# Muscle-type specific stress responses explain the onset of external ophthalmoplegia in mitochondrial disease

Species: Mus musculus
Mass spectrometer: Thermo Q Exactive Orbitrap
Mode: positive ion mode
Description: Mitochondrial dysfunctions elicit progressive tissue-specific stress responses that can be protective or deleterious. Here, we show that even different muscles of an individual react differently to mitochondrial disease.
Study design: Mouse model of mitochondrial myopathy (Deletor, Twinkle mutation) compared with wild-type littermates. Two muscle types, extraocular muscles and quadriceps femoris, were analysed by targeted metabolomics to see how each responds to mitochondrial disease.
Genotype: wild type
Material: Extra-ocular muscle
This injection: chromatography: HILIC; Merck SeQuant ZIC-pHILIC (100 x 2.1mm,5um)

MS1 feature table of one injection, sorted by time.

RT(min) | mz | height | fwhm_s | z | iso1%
8.01 | 146.118 | 2.3e5 | 26 | - | -
8.01 | 55.029 | 1.4e5 | 6 | - | -
8.01 | 91.668 | 9.5e4 | 10 | - | -
8.03 | 137.052 | 1.0e6 | 24 | - | -
8.03 | 119.035 | 4.5e5 | 16 | - | -
8.03 | 137.088 | 2.9e5 | 19 | - | -
8.03 | 137.035 | 2.3e5 | 10 | - | -
8.03 | 73.065 | 2.2e5 | 35 | - | -
8.03 | 137.030 | 1.4e5 | 15 | - | -
8.06 | 218.139 | 1.2e6 | 24 | - | -
8.06 | 72.081 | 5.5e5 | 26 | - | -
8.06 | 56.050 | 4.5e5 | 23 | - | -
8.06 | 150.052 | 2.7e5 | 16 | - | -
8.06 | 162.076 | 1.6e5 | 35 | - | -
8.08 | 137.004 | 2.4e5 | 7 | - | -
8.08 | 204.046 | 2.4e5 | 13 | - | -
8.08 | 137.056 | 2.0e5 | 12 | - | -
8.08 | 132.077 | 1.8e5 | 16 | - | -
8.08 | 119.093 | 1.6e5 | 20 | - | -
8.10 | 104.053 | 2.0e6 | 19 | - | -
8.10 | 151.058 | 3.2e5 | 5 | - | -
8.10 | 361.146 | 2.2e5 | 20 | - | -
8.10 | 201.123 | 1.9e5 | 15 | - | -
8.10 | 59.684 | 1.9e5 | 9 | - | -
8.10 | 158.118 | 1.9e5 | 14 | - | -
8.10 | 120.102 | 1.0e5 | 15 | - | -
8.12 | 204.115 | 1.2e6 | 12 | - | -
8.12 | 137.041 | 1.0e6 | 6 | - | -
8.12 | 269.103 | 3.1e5 | 14 | - | -
8.12 | 148.043 | 2.6e5 | 20 | - | -
8.12 | 204.199 | 2.1e5 | 12 | - | -
8.12 | 212.118 | 1.8e5 | 30 | - | -
8.12 | 184.064 | 1.6e5 | 8 | - | -
8.12 | 131.090 | 1.5e5 | 16 | - | -
8.12 | 420.134 | 1.5e5 | 7 | - | -
8.12 | 87.026 | 1.4e5 | 12 | - | -
8.12 | 279.159 | 1.3e5 | 9 | - | -
8.14 | 239.139 | 1.7e6 | 85 | - | -
8.14 | 165.095 | 1.6e6 | 28 | - | -
8.14 | 58.065 | 1.2e6 | 9 | - | -
8.14 | 398.166 | 2.7e5 | 13 | - | -
8.14 | 61.011 | 2.4e5 | 20 | - | -
8.14 | 160.097 | 2.3e5 | 17 | - | -
8.14 | 158.064 | 2.0e5 | 17 | - | -
8.14 | 119.016 | 1.9e5 | 21 | - | -
8.14 | 138.030 | 1.8e5 | 16 | - | -
8.14 | 136.043 | 1.6e5 | 16 | - | -
8.14 | 186.112 | 1.3e5 | 12 | - | -
8.16 | 329.005 | 4.3e5 | 56 | - | -
8.16 | 149.023 | 1.8e5 | 9 | - | -
8.16 | 313.176 | 1.7e5 | 16 | - | -
8.18 | 207.131 | 1.7e5 | 9 | - | -
8.18 | 158.097 | 9.3e4 | 7 | - | -
8.20 | 130.086 | 2.0e6 | 37 | - | -
8.20 | 146.081 | 4.5e5 | 35 | - | -
8.20 | 559.150 | 3.3e5 | 19 | - | -
8.20 | 228.098 | 3.0e5 | 12 | - | -
8.20 | 373.155 | 2.5e5 | 41 | - | -
8.20 | 151.064 | 1.4e5 | 12 | - | -
8.20 | 219.142 | 1.2e5 | 12 | - | -
8.22 | 332.164 | 7.2e5 | 35 | - | -
8.22 | 350.103 | 5.4e5 | 13 | - | -
8.22 | 137.052 | 5.0e5 | 23 | - | -
8.22 | 469.133 | 3.0e5 | 15 | - | -
8.22 | 121.040 | 2.9e5 | 16 | - | -
8.22 | 248.162 | 2.9e5 | 9 | - | -
8.22 | 240.142 | 2.6e5 | 51 | - | -
8.22 | 198.185 | 2.5e5 | 10 | - | -
8.22 | 401.097 | 1.4e5 | 12 | - | -
8.22 | 256.165 | 1.2e5 | 8 | - | -
8.22 | 118.075 | 9.3e4 | 14 | - | -
8.24 | 205.121 | 3.1e5 | 9 | - | -
8.24 | 239.149 | 1.8e5 | 19 | - | -
8.24 | 185.117 | 1.0e5 | 26 | - | -
8.26 | 114.066 | 1.5e6 | 35 | - | -
8.26 | 268.104 | 5.4e5 | 9 | - | -
8.26 | 137.081 | 4.4e5 | 14 | - | -
8.26 | 575.124 | 2.7e5 | 24 | - | -
8.26 | 382.147 | 1.8e5 | 26 | - | -
8.26 | 248.166 | 1.4e5 | 10 | - | -
8.26 | 71.049 | 1.2e5 | 9 | - | -
8.26 | 174.112 | 9.4e4 | 9 | - | -
8.26 | 141.054 | 8.4e4 | 7 | - | -
8.28 | 223.034 | 2.3e5 | 15 | - | -
8.28 | 167.107 | 1.9e5 | 28 | - | -
8.28 | 212.149 | 1.6e5 | 23 | - | -
8.28 | 439.193 | 1.3e5 | 22 | - | -
8.30 | 372.151 | 1.4e6 | 50 | - | -
8.30 | 304.115 | 3.5e5 | 12 | - | -
8.30 | 332.147 | 3.3e5 | 10 | - | -
8.30 | 333.092 | 2.8e5 | 7 | - | -
8.30 | 218.079 | 2.3e5 | 13 | - | -
8.30 | 232.118 | 1.4e5 | 16 | - | -
8.30 | 169.086 | 1.1e5 | 29 | - | -
8.30 | 67.029 | 9.4e4 | 17 | - | -
8.32 | 175.189 | 1.0e6 | 28 | 1 | 6
8.32 | 146.980 | 3.6e5 | 68 | - | -
8.32 | 213.112 | 1.9e5 | 16 | - | -
8.32 | 119.070 | 1.7e5 | 20 | - | -
8.32 | 87.044 | 1.5e5 | 6 | - | -
8.32 | 176.092 | 1.4e5 | 14 | - | -
8.32 | 102.128 | 1.4e5 | 26 | - | -
8.32 | 170.117 | 1.3e5 | 9 | - | -
8.34 | 118.082 | 4.9e5 | 9 | - | -
8.34 | 212.104 | 4.5e5 | 10 | - | -
8.34 | 133.072 | 2.2e5 | 14 | - | -
8.34 | 249.147 | 1.6e5 | 8 | - | -
8.34 | 70.065 | 1.3e5 | 20 | - | -
8.34 | 118.052 | 1.3e5 | 17 | - | -
8.34 | 182.048 | 1.2e5 | 19 | - | -
8.34 | 292.073 | 9.8e4 | 23 | - | -
8.34 | 158.118 | 9.1e4 | 32 | - | -
8.36 | 194.048 | 2.8e5 | 21 | - | -
8.36 | 147.076 | 1.7e5 | 21 | - | -
8.37 | 137.042 | 3.6e5 | 6 | - | -
8.37 | 168.123 | 2.2e5 | 37 | - | -
8.37 | 191.111 | 1.8e5 | 31 | - | -
8.37 | 128.071 | 1.2e5 | 40 | - | -
8.37 | 222.170 | 1.0e5 | 28 | - | -
8.39 | 212.104 | 4.4e5 | 16 | - | -
8.39 | 217.107 | 2.7e5 | 83 | - | -
8.39 | 141.114 | 1.4e5 | 42 | - | -
8.39 | 102.066 | 9.0e4 | 18 | - | -
8.41 | 213.123 | 4.5e5 | 48 | - | -
8.41 | 261.145 | 3.9e5 | 13 | - | -
8.41 | 405.142 | 3.5e5 | 14 | - | -
8.41 | 166.086 | 2.5e5 | 52 | - | -
8.41 | 199.064 | 1.9e5 | 15 | - | -
8.41 | 210.170 | 1.5e5 | 28 | - | -
8.41 | 172.133 | 1.1e5 | 34 | - | -
8.41 | 186.222 | 1.0e5 | 14 | - | -
8.41 | 186.113 | 1.0e5 | 14 | - | -
8.43 | 307.044 | 1.6e6 | 45 | 1 | 15
8.43 | 416.185 | 4.5e5 | 14 | - | -
8.43 | 159.092 | 4.4e5 | 16 | - | -
8.43 | 132.081 | 2.3e5 | 17 | - | -
8.43 | 118.065 | 1.7e5 | 13 | - | -
8.43 | 257.124 | 1.5e5 | 19 | - | -
8.43 | 174.113 | 1.4e5 | 26 | - | -
8.43 | 97.991 | 1.4e5 | 20 | - | -
8.43 | 229.166 | 1.3e5 | 9 | - | -
8.43 | 130.065 | 1.3e5 | 18 | - | -
8.43 | 143.073 | 1.2e5 | 15 | - | -
8.43 | 156.077 | 1.1e5 | 16 | - | -
8.45 | 430.157 | 1.9e6 | 14 | 1 | 18
8.45 | 291.070 | 7.2e5 | 63 | - | -
8.45 | 138.043 | 4.1e5 | 7 | - | -
8.45 | 227.114 | 2.3e5 | 14 | - | -
8.45 | 641.244 | 1.7e5 | 8 | - | -
8.45 | 390.133 | 1.7e5 | 14 | - | -
8.45 | 158.045 | 1.6e5 | 12 | - | -
8.47 | 175.071 | 3.5e5 | 14 | - | -
8.47 | 196.108 | 2.1e5 | 9 | - | -
8.47 | 104.107 | 1.8e5 | 12 | - | -
8.47 | 172.037 | 1.5e5 | 13 | - | -
8.47 | 256.166 | 1.5e5 | 19 | - | -
8.47 | 146.027 | 9.9e4 | 20 | - | -
8.49 | 144.081 | 8.0e5 | 17 | 1 | 16
8.49 | 60.058 | 5.4e5 | 37 | - | -
8.49 | 170.060 | 5.4e5 | 20 | - | -
8.49 | 56.050 | 2.6e5 | 40 | - | -
8.49 | 160.076 | 1.6e5 | 13 | - | -
8.49 | 98.984 | 1.1e5 | 12 | - | -
8.49 | 249.146 | 9.7e4 | 9 | - | -
8.49 | 246.206 | 9.4e4 | 8 | - | -
8.49 | 248.095 | 8.7e4 | 19 | - | -
8.51 | 61.040 | 1.2e6 | 11 | - | -
8.51 | 146.060 | 8.8e5 | 17 | - | -
8.51 | 295.129 | 2.6e5 | 14 | 1 | 24
8.51 | 136.062 | 2.3e5 | 33 | - | -
8.51 | 409.187 | 2.2e5 | 12 | - | -
8.51 | 192.160 | 1.8e5 | 7 | - | -
8.53 | 155.010 | 5.0e5 | 13 | - | -
8.53 | 153.041 | 4.9e5 | 15 | - | -
8.53 | 138.061 | 4.2e5 | 13 | - | -
8.53 | 230.152 | 2.3e5 | 49 | - | -
8.53 | 284.134 | 1.8e5 | 18 | - | -
8.53 | 631.123 | 1.2e5 | 9 | - | -
8.53 | 417.188 | 1.0e5 | 11 | - | -
8.53 | 391.284 | 9.9e4 | 33 | - | -
8.53 | 306.264 | 9.5e4 | 9 | - | -
8.53 | 214.180 | 8.9e4 | 14 | - | -
8.53 | 143.107 | 8.5e4 | 28 | - | -
8.53 | 148.061 | 8.4e4 | 49 | - | -
8.55 | 315.158 | 4.7e5 | 35 | - | -
8.55 | 127.050 | 2.9e5 | 16 | - | -
8.55 | 140.062 | 1.5e5 | 15 | - | -
8.57 | 158.081 | 1.1e5 | 32 | - | -
8.59 | 172.116 | 3.9e5 | 91 | - | -
8.59 | 275.160 | 3.7e5 | 14 | - | -
8.59 | 189.087 | 1.9e5 | 23 | - | -
8.59 | 286.115 | 1.7e5 | 22 | - | -
8.59 | 342.202 | 1.0e5 | 20 | - | -
8.59 | 229.146 | 9.5e4 | 11 | - | -
8.61 | 190.107 | 1.7e6 | 79 | - | -
8.61 | 224.113 | 1.6e6 | 18 | 1 | 9
8.61 | 173.092 | 7.0e5 | 18 | - | -
8.61 | 234.077 | 6.4e5 | 28 | - | -
8.61 | 138.066 | 3.3e5 | 60 | - | -
8.61 | 205.119 | 2.6e5 | 18 | - | -
8.61 | 246.095 | 1.8e5 | 13 | - | -
8.61 | 130.061 | 1.8e5 | 12 | - | -
8.61 | 243.053 | 1.2e5 | 19 | - | -
8.61 | 313.176 | 1.1e5 | 53 | - | -
8.61 | 188.038 | 1.1e5 | 11 | - | -
8.63 | 139.059 | 1.8e6 | 12 | - | -
8.63 | 250.051 | 8.7e5 | 34 | - | -
8.63 | 144.982 | 8.7e5 | 70 | - | -
8.63 | 218.114 | 3.1e5 | 19 | - | -
8.63 | 177.087 | 2.4e5 | 21 | - | -
8.63 | 245.161 | 2.2e5 | 15 | - | -
8.63 | 236.149 | 1.5e5 | 13 | - | -
8.63 | 292.176 | 1.4e5 | 14 | - | -
8.63 | 274.122 | 1.1e5 | 14 | - | -
8.65 | 198.043 | 9.4e5 | 22 | 1 | 6
8.65 | 59.048 | 1.8e5 | 12 | - | -
8.65 | 180.033 | 1.3e5 | 19 | - | -
8.65 | 262.069 | 1.2e5 | 8 | - | -
8.65 | 223.108 | 1.1e5 | 14 | - | -
8.67 | 112.051 | 1.8e6 | 6 | - | -
8.67 | 512.174 | 4.5e5 | 14 | 1 | 22
8.67 | 220.118 | 3.6e5 | 12 | - | -
8.67 | 184.170 | 1.5e5 | 25 | - | -
8.67 | 174.096 | 9.4e4 | 16 | - | -
8.69 | 114.066 | 1.3e6 | 6 | - | -
8.69 | 60.058 | 6.6e5 | 18 | - | -
8.69 | 105.074 | 4.4e5 | 25 | - | -
8.69 | 188.092 | 1.5e5 | 19 | - | -
8.69 | 282.083 | 1.2e5 | 18 | - | -
8.71 | 174.149 | 5.4e5 | 22 | - | -
8.71 | 236.165 | 3.1e5 | 25 | - | -
8.71 | 178.108 | 2.8e5 | 14 | - | -
8.71 | 193.134 | 1.8e5 | 29 | - | -
8.71 | 124.059 | 1.2e5 | 15 | - | -
8.71 | 302.117 | 1.1e5 | 12 | - | -
8.71 | 267.078 | 9.5e4 | 12 | - | -
8.71 | 245.090 | 8.8e4 | 15 | - | -
8.71 | 244.118 | 8.4e4 | 58 | - | -
8.72 | 222.113 | 3.5e5 | 79 | 1 | 17
8.72 | 338.342 | 1.6e5 | 89 | - | -
8.74 | 268.104 | 3.4e5 | 5 | - | -
8.74 | 193.097 | 2.1e5 | 18 | - | -
8.74 | 176.071 | 1.5e5 | 14 | - | -
8.76 | 455.181 | 6.4e5 | 18 | 1 | 20
8.76 | 282.049 | 6.0e5 | 19 | 1 | 11
8.76 | 266.075 | 5.4e5 | 16 | - | -
8.76 | 188.128 | 3.7e5 | 16 | - | -
8.76 | 59.049 | 1.1e5 | 20 | - | -
8.78 | 129.102 | 3.0e5 | 12 | - | -
8.78 | 168.033 | 3.0e5 | 46 | - | -
8.78 | 302.146 | 2.5e5 | 13 | - | -
8.78 | 204.134 | 1.4e5 | 19 | - | -
8.80 | 148.097 | 1.6e6 | 37 | 1 | 8
8.80 | 112.087 | 3.6e5 | 43 | - | -
8.80 | 74.024 | 1.4e5 | 12 | - | -
8.80 | 217.155 | 1.1e5 | 13 | - | -
8.80 | 229.145 | 9.5e4 | 6 | - | -
8.82 | 476.225 | 1.2e5 | 13 | - | -
8.82 | 215.128 | 1.2e5 | 35 | - | -
8.82 | 189.123 | 1.1e5 | 16 | - | -
8.82 | 244.080 | 1.1e5 | 23 | - | -
8.84 | 87.044 | 1.0e5 | 5 | - | -
8.86 | 204.087 | 3.7e5 | 30 | - | -
8.86 | 265.138 | 3.1e5 | 11 | - | -
8.86 | 367.143 | 2.7e5 | 14 | - | -
8.86 | 207.098 | 1.2e5 | 25 | - | -
8.88 | 114.066 | 1.3e6 | 12 | - | -
8.88 | 244.129 | 4.1e5 | 20 | - | -
8.88 | 247.129 | 9.1e4 | 8 | - | -
8.90 | 59.063 | 4.8e5 | 6 | - | -
8.90 | 118.092 | 4.5e5 | 12 | - | -
8.90 | 358.143 | 2.4e5 | 8 | - | -
8.90 | 139.073 | 1.8e5 | 14 | - | -
8.90 | 258.109 | 1.2e5 | 11 | - | -
8.90 | 267.059 | 1.1e5 | 11 | - | -
8.90 | 339.176 | 9.8e4 | 13 | - | -
8.90 | 276.144 | 9.1e4 | 28 | - | -
8.92 | 118.082 | 7.6e5 | 13 | - | -
8.92 | 118.090 | 6.3e5 | 15 | - | -
8.92 | 214.099 | 3.1e5 | 75 | - | -
8.92 | 203.139 | 2.3e5 | 9 | - | -
8.92 | 246.090 | 1.5e5 | 14 | - | -
8.92 | 371.315 | 1.4e5 | 72 | - | -
8.92 | 118.076 | 1.1e5 | 8 | - | -
8.92 | 423.182 | 1.1e5 | 26 | - | -
8.92 | 107.070 | 8.9e4 | 12 | - | -
8.94 | 159.113 | 4.1e5 | 11 | - | -
8.94 | 59.048 | 1.8e5 | 22 | - | -
8.94 | 96.081 | 1.1e5 | 14 | - | -
8.96 | 88.076 | 7.0e5 | 48 | - | -
8.96 | 164.074 | 6.7e5 | 14 | - | -
8.96 | 73.084 | 6.4e5 | 12 | - | -
8.96 | 378.133 | 5.4e5 | 20 | - | -
8.96 | 203.103 | 4.1e5 | 25 | - | -
8.96 | 356.218 | 2.9e5 | 13 | - | -
8.96 | 59.073 | 2.1e5 | 16 | - | -
8.96 | 147.076 | 2.0e5 | 26 | - | -
8.96 | 80.050 | 1.3e5 | 15 | - | -
8.96 | 298.124 | 1.2e5 | 8 | - | -
8.96 | 235.165 | 1.2e5 | 8 | - | -
8.96 | 374.214 | 9.8e4 | 9 | - | -
8.96 | 400.244 | 8.7e4 | 14 | - | -
8.98 | 194.118 | 6.0e5 | 134 | - | -
8.98 | 147.047 | 4.6e5 | 13 | - | -
8.98 | 352.171 | 2.6e5 | 11 | - | -
8.98 | 273.048 | 2.4e5 | 11 | - | -
8.98 | 222.097 | 2.3e5 | 40 | - | -
8.98 | 188.103 | 1.7e5 | 12 | - | -
8.98 | 186.076 | 1.3e5 | 28 | - | -
8.98 | 248.124 | 1.3e5 | 18 | - | -
8.98 | 257.074 | 1.2e5 | 13 | - | -
8.98 | 158.096 | 9.2e4 | 27 | - | -
8.98 | 284.197 | 9.2e4 | 25 | - | -
9.00 | 274.105 | 1.1e5 | 9 | - | -
9.00 | 238.086 | 8.4e4 | 18 | - | -
9.00 | 314.138 | 8.4e4 | 9 | - | -
9.02 | 140.143 | 1.7e6 | 22 | - | -
9.02 | 116.103 | 1.0e6 | 8 | - | -
9.02 | 116.103 | 8.6e5 | 13 | - | -
9.02 | 154.134 | 3.3e5 | 11 | - | -
9.02 | 119.083 | 3.1e5 | 15 | - | -
9.02 | 219.098 | 2.7e5 | 12 | - | -
9.02 | 212.105 | 2.3e5 | 30 | - | -
9.02 | 334.186 | 1.9e5 | 9 | - | -
9.02 | 235.092 | 1.5e5 | 13 | - | -
9.02 | 186.043 | 1.3e5 | 15 | - | -
9.02 | 82.065 | 1.1e5 | 12 | - | -
9.02 | 196.097 | 9.5e4 | 13 | - | -
9.02 | 264.124 | 9.3e4 | 46 | - | -
9.04 | 152.057 | 7.4e5 | 11 | - | -
9.04 | 329.174 | 3.2e5 | 18 | - | -
9.04 | 341.174 | 2.9e5 | 9 | - | -
9.04 | 212.087 | 2.3e5 | 28 | - | -
9.04 | 168.069 | 1.7e5 | 20 | - | -
9.04 | 338.156 | 1.2e5 | 12 | - | -
9.04 | 166.107 | 1.1e5 | 18 | - | -
9.04 | 115.070 | 9.9e4 | 21 | - | -
9.04 | 225.196 | 9.4e4 | 19 | - | -
9.04 | 143.107 | 9.3e4 | 21 | - | -
9.06 | 86.060 | 5.6e5 | 57 | - | -
9.06 | 84.081 | 5.1e5 | 13 | - | -
9.06 | 187.108 | 1.9e5 | 12 | - | -
9.06 | 117.113 | 1.5e5 | 30 | - | -
9.06 | 103.050 | 1.3e5 | 14 | - | -
9.06 | 95.060 | 1.2e5 | 32 | - | -
9.08 | 243.109 | 4.9e5 | 18 | - | -
9.08 | 344.127 | 3.8e5 | 11 | - | -
9.08 | 234.134 | 2.2e5 | 23 | - | -
9.08 | 327.195 | 1.3e5 | 18 | - | -
9.08 | 418.156 | 1.1e5 | 9 | - | -
9.08 | 119.093 | 9.3e4 | 16 | - | -
9.10 | 786.164 | 5.5e5 | 12 | 1 | 32
9.10 | 162.076 | 3.4e5 | 15 | - | -
9.10 | 354.238 | 1.2e5 | 15 | - | -
9.10 | 483.102 | 1.0e5 | 11 | - | -
9.10 | 343.162 | 9.5e4 | 14 | - | -
9.12 | 116.111 | 1.0e6 | 19 | - | -
9.12 | 354.079 | 4.4e5 | 11 | - | -
9.12 | 118.111 | 3.0e5 | 22 | - | -
9.12 | 116.140 | 2.4e5 | 16 | - | -
9.12 | 141.147 | 2.1e5 | 30 | - | -
9.12 | 60.045 | 1.7e5 | 79 | - | -
9.12 | 216.123 | 9.8e4 | 27 | - | -
9.12 | 56.062 | 8.7e4 | 26 | - | -
9.13 | 176.128 | 2.2e5 | 16 | - | -
9.13 | 218.102 | 2.0e5 | 11 | - | -
9.13 | 430.156 | 1.8e5 | 14 | - | -
9.13 | 181.086 | 1.3e5 | 11 | - | -
9.13 | 81.070 | 1.1e5 | 20 | - | -
9.15 | 133.061 | 8.1e5 | 14 | - | -
9.15 | 90.055 | 6.3e5 | 63 | - | -
9.15 | 139.018 | 4.6e5 | 50 | - | -
9.15 | 282.146 | 4.1e5 | 9 | - | -
9.15 | 115.050 | 3.0e5 | 16 | - | -
9.15 | 199.097 | 1.7e5 | 18 | - | -
9.15 | 164.067 | 1.5e5 | 57 | - | -
9.15 | 126.103 | 1.4e5 | 12 | - | -
9.15 | 234.108 | 9.2e4 | 12 | - | -
9.15 | 153.091 | 8.9e4 | 13 | - | -
9.15 | 335.110 | 8.5e4 | 11 | - | -
9.17 | 215.139 | 2.9e5 | 12 | - | -
9.17 | 214.083 | 1.7e5 | 13 | - | -
9.17 | 257.153 | 9.6e4 | 8 | - | -
9.17 | 293.063 | 8.7e4 | 12 | - | -
9.19 | 284.135 | 1.1e5 | 22 | - | -
9.19 | 277.089 | 9.2e4 | 9 | - | -
9.21 | 114.066 | 1.6e6 | 20 | - | -
9.21 | 140.143 | 1.4e6 | 19 | - | -
9.21 | 588.110 | 6.6e5 | 11 | - | -
9.21 | 166.072 | 3.6e5 | 18 | - | -
9.21 | 171.090 | 2.0e5 | 9 | - | -
9.21 | 254.080 | 2.0e5 | 15 | - | -
9.23 | 116.110 | 9.8e5 | 21 | 1 | 17
9.23 | 240.109 | 3.4e5 | 14 | - | -
9.23 | 59.073 | 1.9e5 | 19 | - | -
9.23 | 290.160 | 1.9e5 | 11 | - | -
9.23 | 381.180 | 1.7e5 | 12 | - | -
9.23 | 152.071 | 1.5e5 | 16 | - | -
9.23 | 58.066 | 1.5e5 | 14 | - | -
9.23 | 120.065 | 1.4e5 | 47 | - | -
